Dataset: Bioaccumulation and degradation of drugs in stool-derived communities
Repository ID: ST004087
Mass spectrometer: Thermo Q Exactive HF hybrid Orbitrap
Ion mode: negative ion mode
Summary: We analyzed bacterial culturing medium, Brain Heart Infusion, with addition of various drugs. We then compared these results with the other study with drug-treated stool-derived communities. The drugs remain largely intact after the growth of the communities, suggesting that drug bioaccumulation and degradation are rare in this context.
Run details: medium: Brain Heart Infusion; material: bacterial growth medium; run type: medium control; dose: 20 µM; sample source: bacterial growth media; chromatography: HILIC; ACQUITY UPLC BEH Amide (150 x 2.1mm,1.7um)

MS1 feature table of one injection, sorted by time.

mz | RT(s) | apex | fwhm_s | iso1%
428.202 | 130 | 4.0e5 | 2 | 11
424.184 | 130 | 3.5e5 | 2 | -
477.272 | 130 | 3.2e5 | 2 | 33
246.098 | 130 | 3.1e5 | 6 | -
603.266 | 130 | 3.1e5 | 2 | 23
522.330 | 130 | 2.4e5 | 4 | 34
505.194 | 130 | 2.3e5 | 5 | -
415.220 | 130 | 2.0e5 | 5 | -
215.140 | 130 | 2.0e5 | 2 | -
439.209 | 130 | 2.0e5 | 3 | -
535.278 | 130 | 1.7e5 | 2 | -
280.083 | 130 | 1.6e5 | 2 | -
183.092 | 130 | 1.4e5 | 2 | -
360.195 | 131 | 6.0e5 | 3 | 21
219.088 | 131 | 2.9e5 | 2 | -
579.352 | 131 | 2.4e5 | 2 | -
552.268 | 131 | 2.3e5 | 2 | -
377.204 | 131 | 1.7e5 | 2 | -
431.231 | 131 | 1.7e5 | 5 | -
443.288 | 131 | 1.6e5 | 2 | -
470.215 | 131 | 1.6e5 | 2 | -
343.149 | 131 | 3.1e5 | 2 | -
396.171 | 131 | 2.3e5 | 3 | -
397.246 | 131 | 2.0e5 | 6 | -
133.015 | 131 | 2.8e5 | 3 | -
196.047 | 131 | 1.5e5 | 2 | -
209.833 | 132 | 6.0e5 | 2 | -
151.060 | 132 | 4.3e5 | 3 | -
258.819 | 132 | 4.0e5 | 2 | -
256.822 | 132 | 3.2e5 | 2 | -
486.203 | 132 | 3.2e5 | 2 | -
253.827 | 132 | 3.2e5 | 2 | -
205.073 | 132 | 2.8e5 | 2 | -
197.066 | 132 | 2.7e5 | 3 | -
180.899 | 132 | 2.5e5 | 5 | -
257.151 | 132 | 2.0e5 | 2 | -
151.039 | 132 | 2.0e5 | 2 | -
376.152 | 132 | 9.7e5 | 2 | -
545.283 | 132 | 6.0e5 | 2 | 24
302.162 | 132 | 4.6e5 | 2 | -
376.113 | 132 | 3.6e5 | 2 | -
228.088 | 132 | 3.5e5 | 2 | -
221.903 | 132 | 3.4e5 | 3 | -
219.845 | 132 | 3.2e5 | 2 | -
426.236 | 132 | 2.8e5 | 3 | -
353.147 | 132 | 2.3e5 | 2 | -
134.864 | 132 | 2.0e5 | 6 | -
401.205 | 132 | 1.8e5 | 3 | -
223.900 | 132 | 1.3e5 | 2 | -
402.118 | 133 | 1.5e6 | 2 | -
356.129 | 133 | 1.4e6 | 3 | -
350.185 | 133 | 1.3e6 | 4 | 17
193.815 | 133 | 1.2e6 | 5 | -
180.066 | 133 | 1.2e6 | 2 | -
302.151 | 133 | 1.1e6 | 2 | 34
259.049 | 133 | 8.6e5 | 2 | -
164.874 | 133 | 8.3e5 | 3 | -
227.050 | 133 | 8.2e5 | 2 | -
592.292 | 133 | 7.8e5 | 2 | -
380.196 | 133 | 7.5e5 | 2 | -
92.927 | 133 | 7.1e5 | 5 | -
338.139 | 133 | 6.7e5 | 2 | -
230.114 | 133 | 6.1e5 | 3 | -
338.128 | 133 | 5.7e5 | 2 | -
602.332 | 133 | 5.5e5 | 3 | -
360.133 | 133 | 5.0e5 | 2 | -
94.924 | 133 | 4.9e5 | 4 | -
344.219 | 133 | 4.8e5 | 4 | -
196.811 | 133 | 4.3e5 | 5 | -
324.157 | 133 | 4.3e5 | 7 | -
221.024 | 133 | 3.9e5 | 3 | -
127.025 | 133 | 3.8e5 | 2 | -
111.008 | 133 | 3.8e5 | 3 | -
98.798 | 133 | 3.2e5 | 2 | -
465.194 | 133 | 3.0e5 | 2 | -
348.193 | 133 | 2.9e5 | 3 | -
127.869 | 133 | 2.8e5 | 5 | -
594.289 | 133 | 2.8e5 | 2 | -
412.173 | 133 | 2.8e5 | 4 | -
320.125 | 133 | 2.6e5 | 2 | -
98.800 | 133 | 2.6e5 | 2 | -
322.111 | 133 | 2.4e5 | 2 | -
262.072 | 133 | 2.3e5 | 2 | -
315.156 | 133 | 2.3e5 | 2 | -
172.842 | 133 | 2.3e5 | 4 | -
289.140 | 133 | 2.2e5 | 5 | -
269.037 | 133 | 2.2e5 | 3 | -
301.141 | 133 | 2.2e5 | 5 | -
192.033 | 133 | 2.1e5 | 2 | -
285.000 | 133 | 2.1e5 | 7 | -
498.257 | 133 | 2.0e5 | 3 | -
301.070 | 133 | 1.9e5 | 4 | -
261.047 | 133 | 1.9e5 | 2 | -
564.260 | 133 | 1.5e6 | 2 | 33
256.119 | 133 | 1.1e6 | 2 | 12
392.106 | 133 | 1.0e6 | 3 | -
427.220 | 133 | 1.0e6 | 2 | -
177.040 | 133 | 9.4e5 | 3 | -
463.197 | 133 | 8.5e5 | 3 | -
266.091 | 133 | 8.4e5 | 3 | -
687.421 | 133 | 8.2e5 | 3 | 47
197.012 | 133 | 7.6e5 | 5 | -
166.017 | 133 | 4.8e5 | 2 | -
394.102 | 133 | 4.6e5 | 3 | -
285.076 | 133 | 4.0e5 | 2 | -
132.867 | 133 | 4.0e5 | 4 | -
116.017 | 133 | 3.9e5 | 2 | -
384.169 | 133 | 3.3e5 | 3 | -
234.044 | 133 | 2.9e5 | 3 | -
473.254 | 133 | 2.8e5 | 2 | -
292.096 | 133 | 2.8e5 | 2 | -
413.204 | 133 | 2.8e5 | 9 | -
333.130 | 133 | 2.4e5 | 4 | -
302.066 | 133 | 2.3e5 | 2 | -
308.102 | 133 | 2.2e5 | 3 | -
468.246 | 133 | 2.1e5 | 4 | -
201.088 | 133 | 2.1e5 | 4 | -
162.256 | 133 | 2.0e5 | 4 | -
268.088 | 133 | 2.0e5 | 2 | -
83.529 | 133 | 1.9e5 | 3 | -
475.254 | 133 | 1.9e5 | 2 | -
158.883 | 133 | 1.9e5 | 5 | -
193.979 | 133 | 1.9e5 | 3 | -
382.193 | 133 | 1.5e5 | 3 | -
233.060 | 133 | 1.5e5 | 4 | -
386.193 | 133 | 1.5e5 | 3 | -
199.856 | 133 | 1.3e5 | 5 | -
208.934 | 133 | 1.4e6 | 4 | -
132.946 | 133 | 1.0e6 | 4 | -
153.868 | 133 | 9.0e5 | 4 | -
453.195 | 133 | 8.7e5 | 2 | -
417.218 | 133 | 8.6e5 | 2 | -
159.845 | 133 | 8.1e5 | 4 | -
210.931 | 133 | 6.9e5 | 3 | -
164.876 | 133 | 6.2e5 | 4 | -
429.182 | 133 | 4.5e5 | 5 | -
482.299 | 133 | 4.4e5 | 2 | -
230.153 | 133 | 4.3e5 | 3 | -
164.799 | 133 | 4.2e5 | 5 | -
272.125 | 133 | 4.0e5 | 3 | -
70.945 | 133 | 3.9e5 | 4 | -
183.015 | 133 | 3.8e5 | 3 | -
134.943 | 133 | 3.6e5 | 3 | -
230.067 | 133 | 3.5e5 | 5 | -
227.033 | 133 | 3.1e5 | 2 | -
274.141 | 133 | 3.0e5 | 3 | -
483.246 | 133 | 2.8e5 | 5 | -
651.326 | 133 | 2.7e5 | 3 | -
469.230 | 133 | 2.6e5 | 3 | -
168.832 | 133 | 2.6e5 | 4 | -
185.031 | 133 | 2.6e5 | 3 | -
203.799 | 133 | 2.2e5 | 2 | -
157.862 | 133 | 2.2e5 | 4 | -
551.284 | 133 | 2.2e5 | 2 | -
336.133 | 133 | 2.1e5 | 3 | -
66.284 | 133 | 2.0e5 | 3 | -
371.230 | 133 | 1.9e5 | 4 | -
66.283 | 133 | 1.9e5 | 3 | -
337.089 | 134 | 9.3e5 | 2 | -
290.139 | 134 | 8.9e5 | 2 | -
326.116 | 134 | 5.4e5 | 2 | -
328.113 | 134 | 5.2e5 | 2 | -
372.144 | 134 | 4.1e5 | 3 | -
142.972 | 134 | 3.9e5 | 3 | -
185.165 | 134 | 3.8e5 | 4 | -
78.958 | 134 | 3.2e5 | 3 | -
261.055 | 134 | 2.7e5 | 3 | -
363.112 | 134 | 2.6e5 | 2 | -
264.099 | 134 | 2.6e5 | 3 | -
407.113 | 134 | 2.4e5 | 2 | -
357.132 | 134 | 2.4e5 | 3 | -
213.017 | 134 | 1.8e5 | 3 | -
266.129 | 134 | 1.5e5 | 3 | -
74.536 | 134 | 1.3e5 | 2 | -
134.894 | 134 | 7.2e5 | 3 | -
368.102 | 134 | 5.4e5 | 4 | -
327.135 | 134 | 4.9e5 | 3 | -
140.975 | 134 | 4.0e5 | 3 | -
87.972 | 134 | 3.4e5 | 3 | -
136.891 | 134 | 2.5e5 | 3 | -
329.127 | 135 | 1.2e6 | 3 | 22
82.971 | 135 | 1.1e6 | 3 | -
332.126 | 135 | 5.5e5 | 4 | -
155.865 | 135 | 5.2e5 | 4 | -
72.942 | 135 | 4.1e5 | 3 | -
279.099 | 135 | 3.1e5 | 3 | -
370.099 | 135 | 1.6e5 | 2 | -
162.879 | 135 | 1.3e6 | 5 | -
227.069 | 135 | 6.2e5 | 2 | -
195.976 | 135 | 3.1e5 | 3 | -
183.082 | 135 | 1.9e5 | 4 | -
328.094 | 136 | 7.6e5 | 3 | -
162.848 | 136 | 7.4e5 | 3 | -
200.067 | 136 | 7.0e5 | 3 | -
221.024 | 136 | 6.7e5 | 2 | -
238.041 | 136 | 6.7e5 | 2 | -
334.177 | 136 | 5.4e5 | 3 | -
170.056 | 136 | 5.2e5 | 3 | -
215.082 | 136 | 3.6e5 | 2 | -
330.167 | 136 | 3.6e5 | 3 | -
197.756 | 136 | 3.0e5 | 3 | -
425.193 | 136 | 2.3e5 | 3 | -
158.082 | 136 | 2.2e5 | 17 | -
265.083 | 136 | 1.7e5 | 2 | -
178.050 | 136 | 1.3e5 | 4 | -
205.839 | 136 | 1.5e6 | 2 | -
259.816 | 136 | 1.4e6 | 1 | -
117.018 | 136 | 1.3e6 | 4 | -
405.155 | 136 | 1.3e6 | 2 | -
207.836 | 136 | 1.2e6 | 2 | -
162.830 | 136 | 1.1e6 | 5 | -
182.031 | 136 | 1.1e6 | 3 | -
369.178 | 136 | 1.1e6 | 3 | -
252.057 | 136 | 9.7e5 | 2 | -
245.114 | 136 | 9.3e5 | 3 | -
368.087 | 136 | 9.1e5 | 2 | -
362.186 | 136 | 8.6e5 | 2 | -
300.157 | 136 | 7.0e5 | 2 | -
231.098 | 136 | 6.8e5 | 3 | -
217.030 | 136 | 6.7e5 | 5 | -
370.154 | 136 | 6.5e5 | 3 | -
125.872 | 136 | 6.1e5 | 2 | -
488.262 | 136 | 6.0e5 | 3 | -
527.192 | 136 | 5.5e5 | 2 | -
320.102 | 136 | 4.6e5 | 2 | -
152.002 | 136 | 4.6e5 | 2 | -
209.834 | 136 | 4.0e5 | 1 | -
322.118 | 136 | 3.3e5 | 2 | -
423.181 | 136 | 3.2e5 | 3 | -
239.044 | 136 | 3.2e5 | 5 | -
319.094 | 136 | 3.1e5 | 4 | -
161.417 | 136 | 2.9e5 | 4 | -
112.040 | 136 | 2.9e5 | 2 | -
386.157 | 136 | 2.8e5 | 5 | -
212.056 | 136 | 2.7e5 | 2 | -
245.078 | 136 | 2.4e5 | 2 | -
491.215 | 136 | 2.3e5 | 3 | -
285.157 | 136 | 2.1e5 | 3 | -
252.112 | 136 | 2.0e5 | 3 | -
257.115 | 136 | 1.9e5 | 5 | -
142.050 | 136 | 1.8e5 | 6 | -
136.909 | 136 | 1.6e5 | 2 | -
145.050 | 136 | 1.6e5 | 4 | -
190.018 | 136 | 1.5e6 | 3 | -
286.141 | 136 | 1.4e6 | 2 | -
366.180 | 136 | 1.2e6 | 2 | -
231.932 | 136 | 7.6e5 | 1 | -
144.991 | 136 | 2.3e5 | 5 | -
462.246 | 136 | 2.3e5 | 4 | -
144.066 | 136 | 2.0e5 | 3 | -
88.003 | 136 | 2.0e5 | 7 | -
314.209 | 137 | 1.2e6 | 2 | -
466.231 | 137 | 6.6e5 | 2 | -
215.067 | 137 | 6.5e5 | 2 | -
350.948 | 137 | 6.4e5 | 2 | -
457.163 | 137 | 5.2e5 | 2 | -
495.205 | 137 | 5.1e5 | 2 | -
368.177 | 137 | 4.4e5 | 2 | -
95.807 | 137 | 3.7e5 | 2 | -
415.202 | 137 | 3.0e5 | 5 | -
368.142 | 137 | 2.8e5 | 2 | -
95.809 | 137 | 2.7e5 | 2 | -
293.139 | 137 | 2.4e5 | 3 | -
133.050 | 137 | 1.4e6 | 2 | -
279.012 | 137 | 8.1e5 | 2 | -
551.320 | 137 | 5.5e5 | 3 | 36
210.077 | 137 | 5.3e5 | 2 | -
360.977 | 137 | 5.1e5 | 2 | -
208.092 | 137 | 3.8e5 | 3 | -
249.088 | 137 | 3.6e5 | 1 | -
240.001 | 137 | 3.5e5 | 2 | -
208.113 | 137 | 3.3e5 | 2 | -
332.165 | 137 | 3.2e5 | 2 | -
196.072 | 137 | 2.9e5 | 4 | -
456.237 | 137 | 2.1e5 | 2 | -
328.188 | 137 | 2.0e5 | 3 | -
427.256 | 137 | 1.3e5 | 2 | -
467.191 | 138 | 1.1e6 | 2 | 16
238.004 | 138 | 9.5e5 | 2 | -
184.072 | 138 | 7.0e5 | 4 | -
397.246 | 138 | 6.9e5 | 4 | -
241.038 | 138 | 4.3e5 | 2 | -
165.068 | 138 | 4.1e5 | 2 | -
310.002 | 138 | 3.6e5 | 2 | -
236.104 | 138 | 2.9e5 | 2 | -
405.927 | 138 | 2.8e5 | 2 | -
451.068 | 138 | 2.7e5 | 1 | -
321.966 | 138 | 2.2e5 | 2 | -
551.153 | 138 | 1.8e5 | 2 | -
407.925 | 138 | 1.4e5 | 2 | -
417.226 | 138 | 1.3e6 | 2 | 14
291.146 | 138 | 1.2e6 | 3 | 18
120.927 | 138 | 5.2e5 | 3 | -
454.967 | 138 | 3.9e5 | 2 | -
238.131 | 138 | 3.3e5 | 2 | -
342.178 | 138 | 2.0e5 | 2 | -
543.190 | 138 | 1.8e5 | 2 | -
62.009 | 138 | 1.7e5 | 2 | -
62.008 | 138 | 1.5e5 | 2 | -
415.956 | 139 | 1.3e6 | 2 | 13
499.918 | 139 | 5.5e5 | 2 | -
431.230 | 139 | 5.4e5 | 3 | 27
242.078 | 139 | 4.8e5 | 3 | -
333.122 | 139 | 3.8e5 | 1 | -
303.167 | 139 | 3.5e5 | 2 | -
337.152 | 139 | 3.3e5 | 2 | -
288.084 | 139 | 3.2e5 | 3 | -
583.879 | 139 | 2.7e5 | 2 | -
211.062 | 139 | 2.1e5 | 2 | -
501.916 | 139 | 1.9e5 | 2 | -
667.841 | 139 | 1.6e5 | 2 | -
392.194 | 139 | 1.4e5 | 2 | -
363.179 | 139 | 1.1e6 | 2 | -
291.099 | 139 | 9.1e5 | 2 | 19
409.184 | 139 | 5.8e5 | 2 | 15
410.170 | 139 | 3.5e5 | 3 | -
214.919 | 139 | 2.6e5 | 3 | -
288.851 | 139 | 2.6e5 | 3 | -
372.812 | 139 | 2.3e5 | 4 | -
375.060 | 139 | 2.0e5 | 2 | -
257.068 | 139 | 1.5e5 | 2 | -
384.155 | 139 | 1.4e5 | 6 | -
464.805 | 139 | 1.3e6 | 3 | 9
261.124 | 139 | 1.1e6 | 3 | -
247.112 | 139 | 6.9e5 | 3 | -
299.138 | 139 | 6.8e5 | 2 | -
381.972 | 139 | 6.3e5 | 2 | -
425.205 | 139 | 5.2e5 | 3 | 24
632.729 | 139 | 5.0e5 | 3 | -
298.010 | 139 | 4.8e5 | 2 | -
465.933 | 139 | 3.6e5 | 2 | -
370.815 | 139 | 3.3e5 | 4 | -
716.690 | 139 | 2.4e5 | 3 | -
176.092 | 139 | 2.4e5 | 3 | -
633.856 | 139 | 2.1e5 | 2 | -
538.738 | 139 | 1.9e5 | 3 | -
439.220 | 139 | 1.7e5 | 3 | -
345.086 | 139 | 1.5e5 | 2 | -
153.032 | 139 | 1.5e5 | 3 | -
279.084 | 139 | 1.4e5 | 2 | -
622.700 | 139 | 1.3e5 | 3 | -
548.767 | 140 | 9.6e5 | 3 | 10
634.727 | 140 | 3.1e5 | 2 | -
224.115 | 140 | 3.0e5 | 2 | -
549.894 | 140 | 3.0e5 | 2 | -
454.777 | 140 | 2.2e5 | 3 | -
717.818 | 140 | 1.6e5 | 2 | -
718.688 | 140 | 1.4e5 | 2 | -
800.652 | 140 | 1.4e5 | 2 | -
540.736 | 140 | 1.4e5 | 3 | -
197.066 | 140 | 7.9e5 | 5 | -
243.062 | 140 | 4.8e5 | 3 | -
200.067 | 140 | 4.2e5 | 2 | -
429.218 | 140 | 3.7e5 | 5 | 20
170.057 | 140 | 3.2e5 | 3 | -
468.148 | 140 | 1.8e5 | 3 | -
456.774 | 140 | 1.5e5 | 3 | -
318.158 | 141 | 8.5e5 | 2 | -
332.165 | 141 | 3.7e5 | 4 | -
364.163 | 141 | 2.7e5 | 2 | -
196.947 | 141 | 2.5e5 | 5 | -
211.082 | 141 | 1.5e5 | 5 | -
389.194 | 141 | 1.3e5 | 4 | -
311.102 | 141 | 9.2e5 | 3 | 13
333.178 | 141 | 5.5e5 | 2 | -
287.173 | 141 | 5.4e5 | 2 | -
395.063 | 141 | 1.5e5 | 3 | -
190.928 | 142 | 7.3e5 | 10 | -
293.151 | 142 | 5.9e5 | 4 | -
146.938 | 142 | 3.8e5 | 10 | -
237.099 | 142 | 3.2e5 | 3 | -
379.209 | 142 | 1.4e5 | 3 | -
330.204 | 142 | 1.5e6 | 3 | -
210.125 | 142 | 7.7e5 | 2 | -
310.151 | 142 | 6.9e5 | 3 | -
357.215 | 142 | 5.0e5 | 3 | 13
185.045 | 142 | 3.6e5 | 2 | -
228.137 | 142 | 2.7e5 | 2 | -
362.176 | 142 | 2.6e5 | 5 | -
232.119 | 142 | 2.1e5 | 2 | -
421.221 | 142 | 1.6e5 | 2 | -
165.022 | 142 | 1.4e5 | 4 | -
265.989 | 142 | 1.0e6 | 2 | -
143.034 | 142 | 6.6e5 | 3 | -
229.083 | 142 | 6.6e5 | 2 | -
101.024 | 142 | 6.1e5 | 3 | -
210.088 | 142 | 6.0e5 | 2 | -
361.107 | 142 | 5.9e5 | 2 | 15
360.131 | 142 | 5.2e5 | 2 | -
75.008 | 142 | 4.7e5 | 16 | -
360.099 | 142 | 4.6e5 | 2 | -
364.188 | 142 | 4.3e5 | 3 | 19
491.194 | 142 | 4.0e5 | 2 | -
448.230 | 142 | 3.8e5 | 2 | -
401.241 | 142 | 3.5e5 | 2 | 20
377.194 | 142 | 3.1e5 | 3 | -
334.177 | 142 | 3.1e5 | 2 | -
128.071 | 142 | 2.4e5 | 2 | -
454.267 | 142 | 2.4e5 | 2 | -
274.023 | 142 | 2.2e5 | 2 | -
